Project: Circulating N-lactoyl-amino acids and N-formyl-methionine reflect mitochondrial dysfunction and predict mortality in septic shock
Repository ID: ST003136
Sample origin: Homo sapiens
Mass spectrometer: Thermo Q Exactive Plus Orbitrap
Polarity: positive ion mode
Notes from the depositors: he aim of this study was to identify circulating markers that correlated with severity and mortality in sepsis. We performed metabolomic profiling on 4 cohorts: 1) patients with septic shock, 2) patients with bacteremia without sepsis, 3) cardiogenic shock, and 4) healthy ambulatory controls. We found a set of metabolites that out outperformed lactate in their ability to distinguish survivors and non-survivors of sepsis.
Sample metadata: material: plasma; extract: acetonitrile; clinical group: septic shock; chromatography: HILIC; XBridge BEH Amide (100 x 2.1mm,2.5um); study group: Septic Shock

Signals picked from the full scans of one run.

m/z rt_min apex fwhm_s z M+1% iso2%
278.987 7.13 2.0e5 20 - - -
504.180 7.13 1.9e5 6 - - -
142.939 7.13 1.7e5 72 - - -
317.171 7.13 1.5e5 8 - - -
182.103 7.13 1.2e5 13 - - -
193.010 7.13 8.3e4 19 - - -
144.102 7.15 5.5e5 9 1 9 -
75.055 7.15 4.8e5 45 - - -
263.013 7.15 3.6e5 20 - - -
93.065 7.15 3.3e5 27 - - -
120.066 7.15 2.5e5 23 - - -
85.040 7.15 1.8e5 453 - - -
125.071 7.15 1.7e5 234 - - -
266.161 7.15 1.4e5 8 - - -
162.076 7.15 1.3e5 513 - - -
133.061 7.15 1.3e5 22 - - -
182.081 7.15 1.0e5 28 - - -
255.047 7.15 9.5e4 20 - - -
90.055 7.15 9.3e4 44 - - -
226.116 7.15 8.7e4 11 - - -
76.039 7.15 8.2e4 27 - - -
78.046 7.15 7.6e4 25 - - -
724.723 7.17 1.2e6 17 2 83 -
225.124 7.17 9.1e5 6 1 12 -
204.135 7.17 4.9e5 10 1 7 -
223.075 7.17 3.1e5 11 - - -
84.081 7.17 1.3e5 11 - - -
224.113 7.17 1.1e5 9 - - -
277.151 7.19 1.4e5 6 - - -
293.092 7.19 7.8e4 14 - - -
303.155 7.22 1.2e6 8 1 14 -
196.010 7.22 1.9e5 19 - - -
205.119 7.24 1.7e6 8 1 8 -
148.061 7.24 4.8e5 20 - - -
109.060 7.24 3.4e5 23 - - -
192.033 7.24 1.9e5 23 - - -
227.100 7.24 1.4e5 6 - - -
142.086 7.24 9.8e4 9 - - -
239.002 7.24 8.7e4 34 - - -
258.145 7.26 2.6e5 5 - - -
106.050 7.26 1.4e5 23 - - -
233.125 7.30 1.5e5 8 - - -
184.074 7.32 5.6e5 15 1 5 -
218.150 7.34 3.5e5 9 1 9 -
290.146 7.39 3.9e5 9 1 9 -
288.167 7.39 3.1e5 8 1 11 -
263.160 7.39 1.0e5 14 - - -
279.155 7.41 4.9e5 13 1 12 -
335.135 7.41 9.8e4 11 - - -
217.155 7.41 8.6e4 10 - - -
229.141 7.47 7.9e4 8 - - -
319.150 7.49 3.1e5 8 1 14 -
262.140 7.49 2.1e5 10 1 12 -
186.912 7.49 1.5e5 66 - - -
128.954 7.51 9.5e5 14 - - -
204.148 7.53 9.6e5 10 1 6 -
172.108 7.53 3.4e5 10 1 8 -
158.129 7.53 3.2e5 11 1 11 -
71.060 7.53 1.6e5 10 - - -
225.132 7.53 9.7e4 10 - - -
188.116 7.55 4.2e5 6 2 18 -
375.224 7.55 3.4e5 8 1 16 -
70.065 7.55 1.7e5 10 - - -
236.998 7.55 8.1e4 75 - - -
203.117 7.58 1.2e5 8 - - -
203.182 7.58 8.3e4 14 - - -
203.247 7.60 8.4e4 10 - - -
247.165 7.64 1.2e5 10 - - -
689.211 7.64 8.4e4 8 - - -
242.642 7.68 1.3e5 9 2 26 -
302.146 7.70 2.5e5 10 1 13 -
156.077 7.72 1.8e6 22 - - -
128.954 7.72 8.9e5 27 - - -
142.948 7.72 8.6e5 250 - - -
164.930 7.72 5.4e5 103 - - -
88.076 7.72 4.7e5 31 - - -
144.928 7.72 3.3e5 75 - - -
399.145 7.72 1.3e5 22 1 20 -
180.904 7.75 2.0e5 89 - - -
233.150 7.75 1.2e5 12 - - -
188.140 7.81 1.1e5 9 - - -
309.166 7.92 1.1e5 12 - - -
232.166 7.92 8.3e4 10 - - -
293.171 7.94 2.3e5 10 1 17 -
189.135 7.98 1.3e6 11 1 7 -
115.087 8.00 3.8e5 5 - - -
158.922 8.02 1.3e5 98 - - -
221.150 8.02 1.2e5 33 - - -
75.055 8.05 5.3e5 38 - - -
176.116 8.07 1.0e6 20 1 7 3
130.098 8.07 1.0e6 15 1 6 -
197.101 8.07 4.8e5 14 1 7 -
127.098 8.07 4.0e5 8 - - -
158.093 8.07 3.3e5 18 1 7 -
80.050 8.07 3.2e5 29 - - -
144.982 8.07 2.7e5 225 - - -
262.907 8.07 1.9e5 86 - - -
219.083 8.07 1.7e5 13 - - -
112.087 8.07 9.9e4 19 - - -
119.090 8.07 8.9e4 473 - - -
213.075 8.07 8.6e4 13 - - -
84.081 8.11 5.0e5 4 - - -
123.594 8.11 2.3e5 7 - - -
175.106 8.11 1.1e5 15 - - -
70.065 8.13 2.4e5 11 - - -
252.134 8.15 9.9e5 10 1 13 -
175.125 8.15 3.5e5 15 - - -
159.611 8.15 1.5e5 7 - - -
175.132 8.15 1.2e5 19 - - -
191.139 8.17 4.6e5 15 1 8 -
175.040 8.17 8.9e4 20 - - -
155.079 8.17 8.5e4 25 - - -
207.051 8.17 8.0e4 15 - - -
169.095 8.19 1.2e6 16 1 6 -
191.077 8.19 7.1e5 15 1 6 -
88.076 8.19 4.5e5 14 - - -
129.102 8.19 2.8e5 21 1 11 -
70.065 8.19 2.4e5 5 1 9 -
175.109 8.19 1.8e5 21 - - -
117.074 8.19 1.8e5 40 - - -
311.035 8.19 1.1e5 19 - - -
98.097 8.19 1.0e5 14 - - -
116.107 8.19 7.9e4 21 - - -
84.081 8.21 1.7e6 18 1 7 -
102.091 8.21 6.7e5 23 1 6 -
128.071 8.21 2.3e5 30 - - -
99.092 8.21 2.2e5 23 - - -
289.054 8.23 1.6e5 18 - - -
185.069 8.23 1.2e5 15 - - -
357.250 8.25 7.3e5 11 1 20 -
147.107 8.25 9.8e4 19 - - -
148.110 8.27 1.0e5 18 - - -
179.128 8.30 1.1e6 11 2 16 -
144.102 8.32 8.9e5 10 1 9 -
115.087 8.32 8.0e5 39 - - -
514.097 8.32 7.9e4 20 - - -
143.118 8.36 1.8e5 13 - - -
126.091 8.38 2.3e5 13 - - -
175.144 8.49 7.8e5 5 - - -
298.188 8.83 1.3e6 13 1 14 -
156.077 8.83 7.1e5 25 - - -
325.161 8.83 3.7e5 27 1 14 -
262.129 8.83 8.0e4 25 - - -
347.142 8.85 8.4e4 24 - - -
147.113 9.08 8.1e5 63 - - -
331.054 9.08 5.6e5 61 1 12 -
159.149 9.08 3.5e5 30 1 9 -
344.014 9.08 2.3e5 65 - - -
383.965 9.08 1.5e5 55 1 13 -
712.993 9.08 8.2e4 47 1 37 -
235.093 9.10 9.3e5 82 1 9 2
367.991 9.10 9.1e5 71 - - -
389.973 9.10 4.1e5 76 - - -
128.954 9.10 4.1e5 13 - - -
487.213 9.10 2.4e5 20 1 18 -
443.986 9.10 2.2e5 60 1 15 -
487.951 9.10 1.7e5 84 - - -
363.036 9.10 8.4e4 55 - - -
302.020 9.18 1.6e5 55 - - -
315.065 9.18 1.2e5 57 - - -
128.954 9.20 4.0e5 5 - - -
75.055 9.23 5.5e5 218 - - -
89.035 9.23 1.4e5 452 - - -
405.947 9.23 1.2e5 71 - - -
368.994 9.23 1.1e5 56 - - -
276.196 9.23 7.6e4 199 - - -
118.086 9.25 1.4e6 60 - - -
156.077 9.25 6.0e5 19 - - -
88.076 9.25 5.1e5 212 - - -
465.969 9.25 2.6e5 79 - - -
206.152 9.25 2.5e5 22 2 26 -
214.032 9.25 2.2e5 104 - - -
324.002 9.25 7.9e4 71 - - -
128.954 9.52 5.1e5 19 - - -
156.077 9.54 5.4e5 14 - - -
104.071 9.57 4.2e5 495 - - -
156.077 9.80 5.1e5 6 - - -
128.954 9.82 5.6e5 13 - - -
156.077 9.91 4.9e5 30 - - -
114.066 10.02 6.3e5 29 - - -
128.954 10.02 5.8e5 13 - - -
128.954 10.17 6.3e5 10 - - -
128.954 10.30 6.5e5 5 - - -
128.954 10.39 6.6e5 16 - - -
114.066 10.39 5.9e5 18 - - -
156.077 10.39 4.2e5 8 - - -
99.067 10.39 8.3e4 335 - - -
118.086 10.76 1.4e6 68 - - -
128.954 10.76 6.5e5 18 - - -
114.066 10.76 5.6e5 51 - - -
156.077 10.76 3.8e5 119 - - -
128.954 11.02 6.3e5 24 - - -
118.086 11.04 1.4e6 12 - - -
118.086 11.28 1.3e6 52 - - -
242.908 11.28 8.0e4 184 - - -
142.948 11.50 7.4e5 24 - - -
220.926 11.52 3.1e5 240 - - -
300.892 11.61 1.2e5 195 - - -
114.066 11.74 4.8e5 25 - - -
128.954 11.74 4.8e5 12 - - -
